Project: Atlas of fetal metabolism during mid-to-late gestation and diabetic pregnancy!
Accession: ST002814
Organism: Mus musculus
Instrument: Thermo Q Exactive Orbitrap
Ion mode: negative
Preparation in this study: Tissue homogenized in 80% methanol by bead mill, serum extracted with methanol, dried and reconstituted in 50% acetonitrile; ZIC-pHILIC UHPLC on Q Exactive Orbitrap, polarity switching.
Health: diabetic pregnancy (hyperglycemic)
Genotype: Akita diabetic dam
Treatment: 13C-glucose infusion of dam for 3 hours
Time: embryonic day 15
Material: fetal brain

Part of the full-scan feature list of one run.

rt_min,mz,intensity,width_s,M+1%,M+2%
8.63,539.147,2.9e4,16,-,-
8.68,139.988,1.4e5,19,-,-
8.68,140.003,1.4e5,25,-,-
8.68,139.999,1.3e5,16,-,-
8.68,323.077,1.0e5,19,-,-
8.68,140.022,9.1e4,22,-,-
8.68,260.088,6.5e4,28,-,-
8.68,447.094,6.4e4,22,-,-
8.68,467.090,5.8e4,19,-,-
8.68,280.981,3.3e4,12,-,-
8.68,78.965,3.2e4,25,-,-
8.68,331.036,3.0e4,12,-,-
8.68,464.095,3.0e4,19,-,-
8.68,95.960,2.9e4,13,-,-
8.68,136.990,2.8e4,16,-,-
8.68,94.954,2.8e4,69,-,-
8.68,281.083,2.7e4,13,-,-
8.68,350.048,2.7e4,16,-,-
8.68,184.968,2.6e4,38,-,-
8.68,254.053,2.3e4,22,-,-
8.68,332.038,2.2e4,16,-,-
8.68,170.081,1.5e4,25,-,-
8.73,563.067,2.4e5,16,-,-
8.73,444.031,2.0e5,16,-,-
8.73,845.105,2.0e5,13,-,-
8.73,141.007,1.5e5,19,-,-
8.73,219.977,1.4e5,25,-,-
8.73,167.996,1.3e5,19,-,-
8.73,217.988,1.3e5,19,-,-
8.73,340.996,1.2e5,16,-,-
8.73,585.050,1.2e5,16,-,-
8.73,140.018,1.0e5,25,-,-
8.73,351.099,9.9e4,22,-,-
8.73,223.993,8.4e4,22,-,-
8.73,180.003,8.1e4,22,-,-
8.73,163.024,8.0e4,47,-,-
8.73,726.069,7.9e4,13,-,-
8.73,140.032,7.6e4,22,-,-
8.73,233.077,7.3e4,38,-,-
8.73,295.080,6.9e4,19,-,-
8.73,140.002,6.0e4,19,-,-
8.73,184.893,5.7e4,95,-,-
8.73,201.051,5.7e4,16,-,-
8.73,276.083,5.2e4,16,-,-
8.73,195.968,4.7e4,19,-,-
8.73,295.966,4.5e4,13,-,-
8.73,160.024,4.1e4,41,-,-
8.73,172.024,4.0e4,31,-,-
8.73,448.112,3.8e4,13,-,-
8.73,464.005,3.7e4,13,-,-
8.73,179.990,3.2e4,16,-,-
8.73,144.966,3.1e4,16,-,-
8.73,317.146,2.9e4,13,-,-
8.73,184.060,2.8e4,41,-,-
8.73,177.039,2.3e4,19,-,-
8.73,159.065,2.2e4,13,-,-
8.73,118.997,1.8e4,25,-,-
8.73,166.065,1.8e4,41,-,-
8.73,128.070,1.7e4,28,-,-
8.73,363.982,1.6e4,12,-,-
8.73,281.248,1.5e4,22,-,-
8.79,102.026,2.0e5,16,-,-
8.79,219.061,1.6e5,16,-,-
8.79,303.094,1.0e5,16,-,-
8.79,407.106,1.0e5,13,-,-
8.79,140.026,8.9e4,25,-,-
8.79,103.030,7.2e4,16,-,-
8.79,246.072,6.9e4,16,-,-
8.79,161.008,5.8e4,31,-,-
8.79,274.140,5.7e4,19,-,-
8.79,182.929,4.2e4,104,-,-
8.79,231.027,4.0e4,16,-,-
8.79,302.064,3.0e4,16,-,-
8.79,156.065,1.8e4,16,-,-
8.84,221.059,2.2e5,19,-,-
8.84,297.955,1.2e5,13,-,-
8.84,240.017,6.7e4,28,-,-
8.89,96.957,1.6e5,16,-,-
8.89,259.970,1.3e5,16,-,-
8.89,287.994,1.2e5,19,-,-
8.89,291.012,1.0e5,13,-,-
8.89,364.064,1.0e5,16,-,-
8.89,476.983,9.2e4,13,-,-
8.89,445.017,6.3e4,16,-,-
8.89,377.921,5.4e4,16,-,-
8.89,194.996,5.0e4,16,-,-
8.89,400.041,4.4e4,22,-,-
8.89,210.007,3.3e4,22,-,-
8.95,96.942,1.8e5,16,-,-
8.95,433.941,1.8e5,19,-,-
8.95,103.002,1.3e5,25,-,-
8.95,357.947,1.3e5,22,-,-
8.95,96.971,1.2e5,16,-,-
8.95,574.960,1.2e5,13,-,-
8.95,122.905,1.1e5,22,-,-
8.95,523.997,1.1e5,25,-,-
8.95,96.964,1.0e5,22,-,-
8.95,117.008,1.0e5,16,-,-
8.95,194.871,9.9e4,22,-,-
8.95,672.937,9.8e4,13,-,-
8.95,326.988,9.4e4,16,-,-
8.95,196.894,8.6e4,25,-,-
8.95,455.923,8.3e4,22,-,-
8.95,431.036,8.0e4,22,-,-
8.95,420.020,7.8e4,13,-,-
8.95,96.962,7.4e4,19,-,-
8.95,203.066,7.2e4,22,-,-
8.95,96.963,5.9e4,12,-,-
8.95,96.955,5.8e4,31,-,-
8.95,182.946,4.8e4,78,-,-
8.95,503.160,4.7e4,25,-,-
8.95,553.899,4.3e4,15,-,-
8.95,78.950,3.0e4,28,-,-
9.00,194.916,2.3e5,15,-,-
9.00,320.074,2.1e5,25,-,-
9.00,71.012,1.8e5,9,-,-
9.00,220.883,1.8e5,19,-,-
9.00,182.936,1.5e5,19,-,-
9.00,531.918,1.3e5,15,-,-
9.00,118.950,8.7e4,79,-,-
9.00,336.870,8.3e4,15,-,-
9.00,182.996,6.8e4,31,-,-
9.00,318.860,6.4e4,15,-,-
9.00,629.894,4.7e4,12,-,-
9.00,555.863,4.3e4,12,-,-
9.00,139.006,4.2e4,28,-,-
9.00,651.876,4.1e4,12,-,-
9.00,311.168,3.8e4,53,-,-
9.00,252.038,3.7e4,34,-,-
9.00,280.035,3.4e4,28,-,-
9.00,325.183,3.1e4,100,-,-
9.00,314.992,3.1e4,15,-,-
9.05,179.029,2.4e5,15,-,-
9.05,133.032,2.3e5,12,16,18
9.05,512.821,2.3e5,19,-,-
9.05,96.943,2.3e5,15,-,-
9.05,178.993,2.1e5,9,-,-
9.05,294.927,2.1e5,19,-,-
9.05,238.893,2.0e5,19,-,-
9.05,158.924,1.9e5,19,-,-
9.05,414.845,1.7e5,19,-,-
9.05,179.046,1.7e5,15,-,-
9.05,133.999,1.6e5,12,-,-
9.05,560.138,1.6e5,15,-,-
9.05,432.855,1.6e5,19,-,-
9.05,133.975,1.5e5,19,-,-
9.05,96.978,1.3e5,25,-,-
9.05,543.028,1.3e5,15,-,-
9.05,179.080,1.3e5,15,-,-
9.05,280.012,1.2e5,22,-,-
9.05,308.057,1.1e5,41,-,-
9.05,135.003,9.9e4,12,-,-
9.05,134.978,9.1e4,22,-,-
9.05,134.032,9.0e4,16,-,-
9.05,178.939,8.5e4,19,-,-
9.05,488.876,7.7e4,15,-,-
9.05,125.023,7.5e4,19,-,-
9.05,610.798,7.3e4,15,-,-
9.05,394.845,6.2e4,28,-,-
9.05,261.037,6.2e4,15,-,-
9.05,312.977,6.0e4,25,-,-
9.05,137.939,5.3e4,25,-,-
9.05,179.087,5.3e4,15,-,-
9.05,114.970,4.6e4,12,-,-
9.05,239.076,4.4e4,19,-,-
9.05,141.017,3.9e4,41,-,-
9.05,175.945,3.7e4,28,-,-
9.05,245.027,3.6e4,25,-,-
9.05,342.056,2.6e4,19,-,-
9.10,316.953,2.4e5,19,24,16
9.10,299.014,2.1e5,28,-,-
9.10,359.119,2.1e5,16,-,-
9.10,274.025,2.0e5,16,-,-
9.10,195.017,1.9e5,19,-,-
9.10,263.035,1.9e5,25,-,-
9.10,367.104,1.6e5,19,-,-
9.10,404.052,1.5e5,31,-,-
9.10,314.879,1.4e5,28,-,-
9.10,272.923,1.2e5,19,-,-
9.10,284.022,1.2e5,15,-,-
9.10,135.944,1.2e5,25,-,-
9.10,118.012,1.2e5,19,-,-
9.10,397.078,1.2e5,22,-,-
9.10,201.037,1.1e5,25,-,-
9.10,396.991,1.1e5,28,-,-
9.10,355.009,1.1e5,25,-,-
9.10,237.980,9.2e4,16,-,-
9.10,264.039,9.1e4,25,-,-
9.10,112.960,9.0e4,521,-,-
9.10,105.018,8.4e4,59,-,-
9.10,255.912,8.1e4,25,-,-
9.10,398.955,8.0e4,19,-,-
9.10,496.931,7.7e4,16,-,-
9.10,72.992,7.4e4,19,-,-
9.10,510.858,7.2e4,22,-,-
9.10,308.991,7.0e4,12,-,-
9.10,256.909,6.7e4,19,-,-
9.10,738.982,6.4e4,12,-,-
9.10,198.917,5.9e4,34,-,-
9.10,460.995,5.7e4,16,-,-
9.10,457.985,5.5e4,19,-,-
9.10,225.061,5.2e4,19,-,-
9.10,401.028,5.2e4,19,-,-
9.10,336.953,5.1e4,12,-,-
9.10,176.998,4.8e4,15,-,-
9.10,641.005,4.6e4,12,-,-
9.10,235.013,4.6e4,25,-,-
9.10,268.983,4.4e4,15,-,-
9.10,206.066,4.4e4,15,-,-
9.10,234.913,3.9e4,38,-,-
9.10,283.029,3.8e4,34,-,-
9.10,335.101,3.6e4,28,-,-
9.10,504.010,3.2e4,25,-,-
9.10,256.917,3.1e4,15,-,-
9.15,179.118,2.2e5,19,-,-
9.15,96.993,2.2e5,31,-,-
9.15,484.985,2.0e5,16,38,-
9.15,134.057,1.8e5,19,-,-
9.15,394.066,1.5e5,25,-,-
9.15,179.047,1.3e5,25,-,-
9.15,133.022,1.2e5,16,-,-
9.15,96.959,1.0e5,19,-,-
9.15,133.020,1.0e5,28,-,-
9.15,519.051,8.8e4,19,-,-
9.15,416.965,8.5e4,22,-,-
9.15,178.990,8.4e4,25,-,-
9.15,315.957,7.5e4,16,-,-
9.15,362.995,6.8e4,28,-,-
9.15,439.084,6.2e4,12,-,-
9.15,115.035,5.8e4,19,-,-
9.15,185.027,5.4e4,115,-,-
9.15,393.043,4.4e4,16,-,-
9.15,434.863,4.0e4,25,-,-
9.15,552.951,3.9e4,12,-,-
9.15,366.108,3.8e4,16,-,-
9.15,219.035,3.7e4,19,-,-
9.15,410.953,3.1e4,22,-,-
9.15,502.029,2.4e4,22,-,-
9.15,135.007,2.3e4,34,-,-
9.20,391.022,2.0e5,16,37,-
9.20,183.029,1.7e5,82,-,-
9.20,294.049,1.5e5,19,-,-
9.20,303.011,1.0e5,16,-,-
9.20,417.020,1.0e5,16,-,-
9.20,549.061,9.1e4,13,-,-
9.20,269.977,8.5e4,13,-,-
9.20,348.025,6.6e4,19,-,-
9.20,295.052,6.1e4,16,-,-
9.20,429.019,6.0e4,13,-,-
9.20,364.943,5.9e4,13,-,-
9.20,378.981,5.7e4,19,-,-
9.20,480.981,5.7e4,13,-,-
9.20,446.976,5.6e4,16,-,-
9.20,135.011,5.6e4,66,-,-
9.20,476.957,4.8e4,16,-,-
9.20,574.933,3.9e4,13,-,-
9.20,418.972,3.4e4,41,-,-
9.20,252.972,3.3e4,19,-,-
9.20,454.837,3.3e4,22,-,-
9.20,351.037,3.1e4,22,-,-
9.20,95.004,2.7e4,93,-,-
9.26,133.019,2.3e5,28,-,-
9.26,349.021,2.3e5,25,27,16
9.26,319.043,2.2e5,25,20,16
9.26,535.035,1.5e5,19,-,-
9.26,497.054,9.7e4,16,39,-
9.26,252.924,7.2e4,41,-,-
9.26,380.021,6.4e4,16,-,-
9.26,505.039,5.9e4,13,-,-
9.26,426.913,5.1e4,16,-,-
9.26,475.029,4.8e4,25,-,-
9.26,402.967,3.8e4,44,-,-
9.26,94.991,3.6e4,19,-,-
9.26,272.947,3.5e4,31,-,-
9.26,232.902,3.2e4,19,-,-
9.26,314.965,3.0e4,16,-,-
9.26,246.967,2.9e4,19,-,-
9.31,411.995,2.3e5,19,10,-
9.31,242.033,1.2e5,22,-,-
9.31,379.017,5.5e4,19,-,-
9.31,236.987,4.7e4,25,-,-
9.31,356.861,3.0e4,22,-,-
9.31,322.053,2.4e4,16,-,-
9.36,423.021,2.1e5,16,-,-
9.36,289.115,2.0e5,16,30,-
9.36,415.035,1.9e5,22,13,-
9.36,365.989,1.2e5,19,-,-
9.36,361.007,1.1e5,12,-,-
9.36,346.947,9.2e4,28,-,-
9.36,390.954,7.7e4,28,-,-
9.36,328.936,7.2e4,25,-,-
9.36,685.005,6.9e4,16,-,-
9.36,135.034,5.9e4,50,-,-
9.36,422.025,5.3e4,19,-,-
9.36,304.981,4.6e4,25,-,-
9.36,326.973,3.6e4,13,-,-
9.36,182.012,3.6e4,22,-,-
9.36,364.957,3.6e4,22,-,-
9.36,285.030,3.4e4,16,-,-
9.36,228.996,3.2e4,12,-,-
9.36,486.031,3.0e4,12,-,-
9.36,207.005,2.3e4,22,-,-
9.36,207.045,2.1e4,25,-,-
9.41,425.080,1.7e5,16,16,-
9.41,182.899,1.4e5,12,-,-
9.41,307.150,1.1e5,22,23,-
9.41,283.525,7.5e4,16,-,-
9.41,283.023,6.6e4,16,-,-
9.41,587.028,6.6e4,12,-,-
9.41,134.988,6.5e4,12,-,-
9.41,135.044,3.8e4,25,-,-
9.41,313.171,3.3e4,16,-,-
9.41,182.939,3.2e4,22,-,-
9.41,106.979,2.3e4,12,-,-
9.47,665.213,7.8e4,25,31,-
9.47,371.945,7.6e4,22,-,-
9.47,353.935,4.1e4,16,-,-
9.47,178.902,3.8e4,53,-,-
9.47,139.013,3.1e4,19,-,-
9.47,310.988,3.0e4,35,-,-
9.47,196.990,2.6e4,22,-,-
9.47,701.941,2.5e4,19,-,-
9.52,603.964,2.0e5,22,13,-
9.52,625.945,1.1e5,25,-,-
9.52,338.988,8.7e4,22,-,-
9.52,536.067,7.1e4,19,-,-
9.52,449.032,6.7e4,16,-,-
9.52,79.956,5.8e4,22,-,-
9.52,460.026,5.1e4,16,-,-
9.52,369.956,5.0e4,16,-,-
9.52,723.912,4.2e4,22,-,-
9.52,195.960,3.8e4,16,-,-
9.52,511.003,3.0e4,22,-,-
9.52,424.976,3.0e4,22,-,-
9.52,645.920,2.4e4,25,-,-
9.52,447.933,2.4e4,13,-,-
9.57,500.971,2.2e5,19,14,-
9.57,456.021,1.9e5,16,22,-
9.57,252.490,1.6e5,22,-,-
9.57,264.473,1.5e5,22,-,-
9.57,182.935,1.1e5,19,-,-
9.57,516.971,1.1e5,19,45,-
9.57,625.934,6.4e4,22,-,-
9.57,94.992,5.7e4,25,-,-
9.57,323.028,5.3e4,19,-,-
9.57,284.977,4.9e4,22,-,-
9.57,180.521,4.8e4,19,-,-
9.57,565.958,4.3e4,19,-,-
9.57,200.993,4.0e4,19,-,-
9.57,406.031,4.0e4,41,-,-
9.57,545.966,3.6e4,28,-,-
9.57,570.962,3.4e4,28,-,-
9.57,542.926,3.3e4,16,-,-
9.57,748.053,2.7e4,16,-,-
9.57,641.911,2.7e4,19,-,-
9.57,647.915,2.7e4,31,-,-
9.57,195.916,2.6e4,19,-,-
9.57,408.011,2.4e4,16,-,-
9.57,176.038,2.3e4,16,-,-
9.57,465.475,2.3e4,13,-,-
9.57,252.992,2.2e4,19,-,-
9.57,126.498,1.8e4,16,-,-
9.57,122.031,1.3e4,508,-,-
9.62,467.043,2.4e5,19,22,-
9.62,766.017,1.2e5,16,35,24
9.62,480.970,9.5e4,19,-,-
9.62,663.023,8.5e4,16,36,-
9.62,363.019,7.1e4,22,-,-
9.62,175.035,7.1e4,19,-,-
9.62,543.933,6.5e4,28,-,-
9.62,271.999,5.9e4,19,-,-
9.62,583.964,4.2e4,19,-,-
9.62,501.040,4.0e4,13,-,-
9.62,276.980,4.0e4,22,-,-
9.62,230.996,3.6e4,16,-,-
9.62,258.978,3.4e4,22,-,-
9.62,135.024,3.4e4,44,-,-
9.62,319.000,3.2e4,13,-,-
9.62,473.063,3.0e4,13,-,-
9.62,308.978,2.8e4,19,-,-
9.62,505.679,2.8e4,16,-,-
9.62,407.008,2.7e4,19,-,-
9.62,400.041,2.1e4,16,-,-
9.62,393.043,1.9e4,13,-,-
9.62,398.954,1.9e4,16,-,-
9.62,166.065,1.8e4,531,-,-
9.62,74.023,1.6e4,518,-,-
9.67,264.039,1.5e5,19,-,-
9.67,416.965,1.4e5,16,20,-
9.67,521.057,9.7e4,13,-,-
9.67,522.060,9.3e4,13,46,-
9.67,360.009,8.7e4,19,-,-
9.67,317.098,8.6e4,19,-,-
9.67,254.991,7.3e4,16,-,-
9.67,282.028,7.2e4,19,-,-
9.67,525.070,7.0e4,13,-,-
9.67,336.999,6.0e4,19,-,-
9.67,339.035,5.6e4,31,-,-
9.67,232.979,5.5e4,56,-,-
9.67,787.994,4.3e4,16,-,-
